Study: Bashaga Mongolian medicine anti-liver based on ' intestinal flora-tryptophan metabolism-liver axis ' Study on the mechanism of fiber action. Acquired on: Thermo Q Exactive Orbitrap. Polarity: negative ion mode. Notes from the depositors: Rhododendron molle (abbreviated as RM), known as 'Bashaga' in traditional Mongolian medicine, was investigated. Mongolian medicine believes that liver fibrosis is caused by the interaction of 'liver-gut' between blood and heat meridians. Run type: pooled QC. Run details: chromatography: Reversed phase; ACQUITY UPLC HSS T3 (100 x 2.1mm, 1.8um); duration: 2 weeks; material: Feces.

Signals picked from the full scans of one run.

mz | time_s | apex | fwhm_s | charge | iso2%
305.176 | 507 | 4.9e4 | 20 | - | -
598.299 | 507 | 4.3e4 | 11 | - | -
174.863 | 507 | 3.8e4 | 35 | - | -
611.408 | 507 | 3.4e4 | 28 | - | -
316.779 | 507 | 3.3e4 | 33 | - | -
138.859 | 507 | 2.8e4 | 56 | - | -
450.299 | 510 | 3.7e5 | 11 | 1 | -
477.195 | 510 | 3.4e5 | 7 | - | -
106.040 | 510 | 3.1e5 | 11 | - | -
135.894 | 510 | 3.1e5 | 33 | - | -
527.303 | 510 | 1.3e5 | 20 | 1 | -
470.313 | 510 | 1.3e5 | 9 | 1 | -
502.135 | 510 | 1.1e5 | 7 | - | -
459.349 | 510 | 9.3e4 | 7 | - | -
441.269 | 510 | 8.1e4 | 9 | - | -
471.348 | 510 | 7.3e4 | 13 | - | -
229.916 | 510 | 5.6e4 | 37 | - | -
453.322 | 510 | 5.5e4 | 11 | - | -
157.862 | 510 | 5.4e4 | 37 | - | -
461.364 | 510 | 4.3e4 | 11 | - | -
249.892 | 510 | 3.8e4 | 37 | - | -
248.922 | 510 | 3.6e4 | 61 | - | -
263.866 | 510 | 2.8e4 | 22 | - | -
257.857 | 510 | 2.7e4 | 28 | - | -
231.943 | 510 | 2.6e4 | 37 | - | -
554.318 | 512 | 3.1e5 | 9 | - | -
265.181 | 512 | 2.6e5 | 11 | - | -
533.258 | 512 | 1.3e5 | 13 | 1 | -
433.296 | 512 | 1.2e5 | 7 | - | -
491.323 | 512 | 1.1e5 | 9 | - | -
536.168 | 512 | 6.5e4 | 17 | - | -
387.254 | 512 | 6.4e4 | 9 | - | -
343.231 | 512 | 6.4e4 | 15 | - | -
467.241 | 512 | 5.9e4 | 11 | - | -
209.066 | 512 | 3.7e4 | 31 | - | -
125.898 | 512 | 3.2e4 | 15 | - | -
279.767 | 512 | 2.8e4 | 24 | - | -
205.923 | 512 | 2.7e4 | 15 | - | -
339.254 | 514 | 4.7e5 | 9 | 1 | -
431.317 | 514 | 2.2e5 | 9 | 1 | -
505.354 | 514 | 7.0e4 | 41 | 1 | -
407.280 | 514 | 4.8e4 | 9 | - | -
472.834 | 514 | 4.8e4 | 43 | - | -
362.784 | 514 | 3.6e4 | 22 | - | -
257.212 | 516 | 3.0e5 | 9 | - | -
553.316 | 516 | 7.8e4 | 9 | - | -
290.854 | 516 | 7.4e4 | 33 | - | -
127.869 | 516 | 6.3e4 | 35 | - | -
493.263 | 516 | 6.1e4 | 9 | - | -
371.226 | 516 | 3.8e4 | 9 | - | -
371.244 | 516 | 3.4e4 | 9 | - | -
189.850 | 516 | 3.3e4 | 39 | - | -
211.914 | 516 | 3.2e4 | 17 | - | -
159.859 | 516 | 2.9e4 | 15 | - | -
267.928 | 516 | 2.7e4 | 15 | - | -
758.541 | 516 | 2.7e4 | 20 | - | -
295.922 | 516 | 2.6e4 | 11 | - | -
411.881 | 516 | 2.4e4 | 22 | - | -
477.359 | 518 | 2.0e5 | 11 | 1 | -
395.153 | 518 | 1.9e5 | 11 | 1 | -
456.069 | 518 | 1.4e5 | 11 | - | -
458.067 | 518 | 1.3e5 | 9 | - | -
424.156 | 518 | 1.1e5 | 13 | - | -
463.380 | 518 | 7.1e4 | 17 | - | -
414.127 | 518 | 6.9e4 | 15 | - | -
496.376 | 518 | 6.1e4 | 6 | - | -
535.309 | 518 | 6.1e4 | 17 | - | -
619.421 | 518 | 3.9e4 | 89 | - | -
463.343 | 518 | 3.4e4 | 33 | - | -
323.259 | 518 | 3.4e4 | 13 | - | -
170.870 | 518 | 2.8e4 | 41 | - | -
126.880 | 518 | 2.7e4 | 37 | - | -
283.171 | 521 | 1.5e5 | 6 | - | -
410.252 | 521 | 6.0e4 | 17 | - | -
442.189 | 521 | 5.6e4 | 22 | - | -
194.924 | 521 | 5.0e4 | 39 | - | -
551.395 | 521 | 4.7e4 | 74 | - | -
353.216 | 521 | 4.0e4 | 13 | - | -
421.296 | 523 | 3.2e5 | 6 | - | -
538.129 | 523 | 2.4e5 | 9 | - | -
536.132 | 523 | 2.2e5 | 11 | - | -
347.259 | 523 | 6.6e4 | 15 | - | -
356.047 | 523 | 5.1e4 | 17 | - | -
525.380 | 523 | 2.6e4 | 28 | - | -
497.289 | 525 | 2.1e5 | 24 | 1 | -
647.362 | 525 | 1.7e5 | 13 | 1 | -
459.312 | 525 | 1.5e5 | 11 | - | -
469.257 | 525 | 1.1e5 | 26 | - | -
504.218 | 525 | 1.1e5 | 9 | - | -
623.453 | 525 | 1.1e5 | 97 | 1 | -
355.322 | 525 | 3.8e4 | 26 | - | -
116.924 | 525 | 3.4e4 | 17 | - | -
295.228 | 527 | 3.4e5 | 11 | 1 | -
337.200 | 527 | 2.3e5 | 7 | - | -
543.369 | 527 | 2.3e5 | 9 | 1 | -
568.362 | 527 | 1.8e5 | 9 | - | -
118.926 | 527 | 1.7e5 | 54 | - | -
369.137 | 527 | 1.5e5 | 9 | - | -
601.411 | 527 | 1.0e5 | 9 | - | -
551.344 | 527 | 1.0e5 | 9 | - | -
